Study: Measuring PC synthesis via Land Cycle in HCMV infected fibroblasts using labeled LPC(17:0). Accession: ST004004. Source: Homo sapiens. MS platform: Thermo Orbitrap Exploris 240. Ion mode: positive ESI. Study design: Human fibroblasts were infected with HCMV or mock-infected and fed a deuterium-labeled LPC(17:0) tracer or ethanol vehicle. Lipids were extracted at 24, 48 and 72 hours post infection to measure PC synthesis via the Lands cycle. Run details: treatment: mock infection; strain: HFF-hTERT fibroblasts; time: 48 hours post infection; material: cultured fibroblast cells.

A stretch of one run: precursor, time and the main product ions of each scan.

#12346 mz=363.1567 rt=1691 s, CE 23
363.1564 999
233.0543 278
88.9781 275
118.1094 165
309.1741 161
60.0377 140

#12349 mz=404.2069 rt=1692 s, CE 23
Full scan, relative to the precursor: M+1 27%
88.9781 999
228.9684 625
211.0772 592
168.8655 547
367.6525 522
119.9543 519
182.1000 483

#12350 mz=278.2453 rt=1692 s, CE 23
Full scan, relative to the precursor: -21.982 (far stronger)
228.9665 999
63.3600 551
125.2399 537
110.6838 494
69.7723 474
175.3706 468
70.1161 464
65.7245 449
67.1583 448

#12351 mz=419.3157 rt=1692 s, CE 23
228.9685 999
384.8342 881
370.2209 879
259.1496 858

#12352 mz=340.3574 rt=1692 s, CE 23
340.3577 999
88.9782 289
124.8695 187
220.0910 172

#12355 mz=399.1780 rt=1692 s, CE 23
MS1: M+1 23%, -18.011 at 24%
399.1775 999
228.9657 37
233.9937 20
319.0287 16
290.3379 16
167.9156 16
297.8245 16

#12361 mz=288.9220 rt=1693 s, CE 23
228.9700 999
202.0890 969
149.3001 543
77.2824 505
54.1668 470
146.6703 459
54.4553 435

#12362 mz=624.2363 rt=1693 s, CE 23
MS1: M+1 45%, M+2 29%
228.9621 999
301.9683 747
229.1487 681
535.6736 663
131.0215 596

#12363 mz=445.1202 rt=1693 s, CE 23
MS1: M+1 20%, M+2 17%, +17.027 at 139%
359.0282 999
349.2055 721
156.9898 709
266.0667 642
335.0311 642
197.7954 612
185.8471 605
112.1464 600
410.4586 593

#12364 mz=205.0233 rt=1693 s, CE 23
205.0234 999
88.9783 165
84.9639 107
188.0197 106

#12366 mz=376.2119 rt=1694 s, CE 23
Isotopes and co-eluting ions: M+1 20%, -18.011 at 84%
202.0890 999
88.9781 856
228.9627 599
301.2209 509
193.1820 493

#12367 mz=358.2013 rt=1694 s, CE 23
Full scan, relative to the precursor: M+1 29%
228.9693 999
315.1496 364
126.1078 361
285.8203 294
157.9141 294
75.0404 287
157.8156 278

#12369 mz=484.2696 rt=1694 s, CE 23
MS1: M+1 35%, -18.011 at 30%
484.2758 999
276.1659 724
257.0175 702
88.9781 673
231.7566 617
423.9837 616
172.9724 582

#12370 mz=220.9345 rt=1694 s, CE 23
202.0777 999
90.9767 556
182.0710 198
165.8498 173
185.8424 171

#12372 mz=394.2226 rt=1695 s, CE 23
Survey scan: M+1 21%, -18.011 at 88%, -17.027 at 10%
202.0779 999
361.7476 210
141.0088 177
186.1091 169

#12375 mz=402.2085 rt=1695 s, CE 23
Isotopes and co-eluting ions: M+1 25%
202.0780 999
147.8624 234
387.8494 211
88.9782 195
73.0999 172

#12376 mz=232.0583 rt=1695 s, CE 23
232.0580 999
202.0780 492
180.0627 133
106.0372 130
161.9502 129
134.9212 114

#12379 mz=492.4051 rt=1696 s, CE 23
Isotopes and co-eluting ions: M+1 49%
202.0775 999
83.0692 245
83.9745 239
203.0832 214
391.3009 193
173.8014 184

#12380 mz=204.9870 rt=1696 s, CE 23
204.9868 999
202.0776 474
88.9783 175
184.9062 111
181.1233 107
87.0537 94
189.1060 92
152.9974 91

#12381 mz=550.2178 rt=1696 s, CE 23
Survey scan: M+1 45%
202.0775 999
228.9675 210
99.0309 196
388.9915 188
353.9432 184
208.9513 180
224.0141 179

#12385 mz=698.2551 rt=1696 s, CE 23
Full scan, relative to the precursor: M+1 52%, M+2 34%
202.0782 999
221.0852 292
228.9680 290
258.8609 286
295.1033 260
524.3294 257
400.3549 238
298.8400 220

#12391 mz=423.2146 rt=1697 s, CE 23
423.2136 999
228.9687 125
379.0281 102
389.1624 102
317.2910 96
165.8464 93
94.8885 85
88.9781 84
57.9453 84
294.3082 83

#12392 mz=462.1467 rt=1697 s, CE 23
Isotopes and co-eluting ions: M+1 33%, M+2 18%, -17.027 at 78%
202.0658 999
261.1877 583
406.4280 558
335.9530 509

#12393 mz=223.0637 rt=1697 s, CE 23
223.0635 999
193.9157 299
113.9140 285

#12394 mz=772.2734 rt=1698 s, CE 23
308.1475 999
734.9334 909
88.9782 891
650.8383 837
180.2139 756

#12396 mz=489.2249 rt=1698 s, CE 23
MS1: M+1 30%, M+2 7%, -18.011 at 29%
489.2238 999
228.9660 140
441.3818 63
483.9113 60
282.8416 58

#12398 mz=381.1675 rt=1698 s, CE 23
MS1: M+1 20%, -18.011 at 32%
381.1668 999
159.0085 65
75.9127 64
149.1063 63
62.8904 63
270.8470 60
115.0916 56

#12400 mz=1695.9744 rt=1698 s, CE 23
1017.0969 999
214.3789 980
481.1992 926
250.6331 911
215.4433 881
324.0881 864
759.9062 857
716.8651 856
580.0716 829
218.9717 809

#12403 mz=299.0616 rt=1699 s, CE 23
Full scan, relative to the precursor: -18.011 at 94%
228.9666 999
225.1269 454
125.1420 435

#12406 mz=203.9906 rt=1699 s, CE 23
203.9905 999
81.0798 160
72.0161 154

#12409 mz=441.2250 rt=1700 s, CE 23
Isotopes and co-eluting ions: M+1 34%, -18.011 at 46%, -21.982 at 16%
441.2242 999
327.7005 43
391.3977 41
303.9415 40
435.1707 35
395.0459 35
100.0293 35
66.9406 35

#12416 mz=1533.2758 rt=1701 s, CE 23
228.9690 999
583.4631 967
687.7342 917
846.3387 899
322.9285 860
196.0743 839
1021.6825 839
173.9626 740
231.1382 719
218.9693 704
263.5778 704

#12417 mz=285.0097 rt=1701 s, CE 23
148.8797 999
164.4544 932
130.2179 932
106.3263 918
76.7538 916
108.4654 877
74.7568 861
71.1813 857
102.3109 794

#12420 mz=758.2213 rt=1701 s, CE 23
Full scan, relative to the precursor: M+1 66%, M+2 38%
299.0615 999
429.0887 702
503.1068 605
355.0699 438
359.0279 394
281.0508 384
415.0370 378
239.0951 212
221.0854 188
167.0557 153
149.0450 121
225.0436 119
341.0183 109
228.9707 98
758.2245 69
228.9579 67
114.0733 66
171.8187 65
660.1348 65
88.0368 56
226.9902 54
191.8772 54
335.3885 53
284.9120 53
457.7578 52

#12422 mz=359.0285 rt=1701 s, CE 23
228.9671 999
177.9059 459
91.0873 418
85.0437 406

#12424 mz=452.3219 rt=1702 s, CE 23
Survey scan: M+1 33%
88.9783 999
228.9704 740
60.0233 686
286.2076 678
172.0737 674
71.0655 664
74.0654 649

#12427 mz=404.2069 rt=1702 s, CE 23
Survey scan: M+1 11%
202.0659 999
228.9630 875
286.8535 725
198.1150 706
81.0173 633
389.2415 624
115.0286 559

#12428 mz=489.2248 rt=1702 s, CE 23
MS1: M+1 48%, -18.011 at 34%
169.9457 999
444.2766 919
114.9693 871
347.2748 867
424.8926 863
64.0910 861
109.0158 858
139.1404 851
97.9605 812
290.2316 802
90.8696 782
311.2336 780

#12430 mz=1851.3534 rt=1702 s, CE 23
202.0889 999
1453.4094 651
223.1194 541
946.8969 520
272.4014 513
1087.3776 500
514.9218 483
224.3809 464

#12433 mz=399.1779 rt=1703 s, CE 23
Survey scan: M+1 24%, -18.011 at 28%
399.1776 999
228.9618 40
375.7893 23
102.1191 23
88.9781 22
240.7839 22
134.9458 20
240.2560 19
